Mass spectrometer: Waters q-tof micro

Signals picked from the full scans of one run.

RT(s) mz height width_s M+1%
33 132.077 1.8e4 1 -
33 232.155 1.2e4 3 14
33 118.087 1.1e4 3 8
34 246.170 2.6e4 3 15
34 104.107 6.3e4 2 7
34 153.139 1.5e4 2 9
35 123.056 6.1e4 2 8
37 114.092 1.8e4 2 7
38 171.150 1.4e4 2 12
48 304.300 1.2e4 3 -
54 149.024 2.3e4 4 -
63 326.379 1.6e4 3 23
63 242.285 1.3e4 3 19
64 556.298 3.6e5 2 -
67 400.342 3.1e4 3 26
70 426.358 3.4e4 3 27
71 496.339 2.0e4 3 32
73 654.332 1.6e4 3 31
73 675.261 1.5e4 4 36
74 682.363 2.0e4 4 42
74 637.306 4.0e4 4 37
82 270.316 1.3e4 3 23
83 330.337 1.6e4 2 23
85 563.419 1.2e6 3 30
85 586.404 3.5e4 5 21
85 1147.813 3.2e4 3 69
85 1125.831 1.6e4 2 68
85 184.074 1.3e5 3 6
85 585.400 1.1e5 5 -
86 601.375 3.2e4 5 34
95 524.371 1.2e4 3 32
97 228.196 1.7e4 3 15
97 424.283 1.3e4 5 25
97 175.149 1.2e4 3 18
97 408.309 1.2e4 3 29
104 228.196 1.3e4 3 14
108 538.387 2.1e4 3 29
128 310.311 2.9e4 3 23
133 429.242 3.5e4 3 28
133 149.024 8.0e4 3 9
133 413.267 5.3e4 4 26
133 391.286 2.8e4 3 32
133 803.546 1.2e4 3 49
133 167.035 1.2e4 3 9
137 393.298 2.4e4 3 24
137 371.316 1.2e4 4 23
138 371.318 1.3e4 3 21
148 955.572 1.9e4 3 57
163 675.677 2.5e5 3 46
163 321.316 8.2e4 3 25
163 360.325 4.4e4 3 24
163 338.343 1.1e6 3 22
163 303.306 2.3e4 3 25
180 750.566 3.3e4 3 44
182 748.550 1.2e4 3 45
184 776.581 3.8e4 3 49
194 878.571 1.3e4 3 56
195 792.576 1.3e4 2 54
197 636.497 2.4e4 3 42
202 366.374 2.1e4 3 30
203 750.565 4.4e4 3 44
205 854.571 6.6e4 3 54
205 778.540 3.0e4 3 48
206 880.588 2.8e4 3 56
207 804.556 9.4e4 5 51
207 826.538 1.5e4 3 49
207 728.525 3.1e4 4 47
213 713.500 1.3e4 3 44
213 675.543 2.7e5 3 40
213 697.525 4.6e4 3 40
213 678.507 2.3e5 3 38
214 700.489 2.6e4 3 42
214 830.569 1.2e5 5 53
214 852.552 1.5e4 5 58
215 832.576 1.9e4 5 22
216 726.505 3.0e4 4 46
216 754.538 9.7e4 3 46
216 876.560 1.2e4 3 47
216 599.504 6.1e4 3 41
216 859.534 2.6e4 3 47
216 762.509 1.2e4 3 47
216 704.523 4.7e5 3 39
217 701.559 6.0e5 3 40
217 723.541 5.0e4 4 43
217 184.074 1.3e4 4 8
217 575.503 2.8e4 4 45
218 856.585 8.6e4 3 56
218 625.519 2.1e5 4 43
218 885.548 9.5e4 4 50
218 902.575 5.3e4 4 51
218 882.600 1.7e4 3 60
218 907.531 1.4e4 5 54
219 780.553 2.6e5 2 49
220 730.539 6.5e5 2 42
220 385.347 5.5e4 3 30
220 752.521 5.1e4 9 46
220 768.496 1.5e4 8 -
223 792.555 1.8e4 3 56
224 601.521 1.7e4 4 -
224 788.528 1.2e4 5 -
